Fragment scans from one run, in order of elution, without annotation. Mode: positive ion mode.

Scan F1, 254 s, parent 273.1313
[[100.993, 23],[104.007, 51],[107.048, 40],[110.069, 22],[112.899, 29],[115.025, 21],[116.007, 46],[116.042, 64],[117.029, 54],[118.022, 74],[125.025, 29],[128.007, 33],[128.022, 25],[129.047, 23],[130.022, 20],[130.062, 33],[132.038, 39],[134.016, 23],[140.030, 31],[140.916, 29],[144.037, 31],[145.032, 100],[150.977, 36],[151.027, 22],[156.060, 21],[157.034, 24],[170.056, 45],[172.075, 46],[173.045, 22],[174.092, 28],[175.013, 24],[180.048, 23],[184.017, 32],[186.087, 21],[207.040, 20],[215.082, 25]]

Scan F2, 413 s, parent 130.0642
[[101.037, 6],[102.044, 51],[103.054, 100],[103.092, 2],[104.047, 9],[128.047, 13],[130.065, 21]]

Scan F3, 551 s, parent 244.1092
[[112.030, 42],[113.014, 100],[130.040, 69]]

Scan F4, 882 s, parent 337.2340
[[107.889, 10],[117.072, 48],[123.117, 42],[130.124, 3],[138.057, 17],[139.048, 58],[171.119, 100],[175.155, 42],[183.097, 56],[183.127, 5],[196.075, 59],[196.122, 3],[231.142, 28],[250.065, 54],[250.116, 4],[250.992, 20],[257.030, 36],[277.067, 23],[279.147, 29],[281.064, 9],[282.107, 17],[325.333, 13]]

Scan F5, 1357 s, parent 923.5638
[[537.225, 64],[538.228, 3],[581.213, 3],[613.240, 38],[614.245, 2],[645.267, 100],[646.269, 7],[923.564, 46]]

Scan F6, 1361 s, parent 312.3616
[[111.982, 1],[119.071, 2],[154.059, 16],[154.101, 1],[165.167, 1],[181.058, 7],[199.990, 1],[206.008, 3],[233.919, 7],[252.159, 1],[296.952, 1],[312.358, 100]]

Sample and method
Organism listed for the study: Environmental
Mass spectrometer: Agilent 6545 LC/Q-TOF
Study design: Ex vivo communities derived from human microbiome samples were incubated with a range of drugs to study microbial drug metabolism. Runs cover drug incubations in several donor communities and in GAM medium with each drug.
Medium: GAM medium
Data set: Drug metabolism by the human gut microbiome
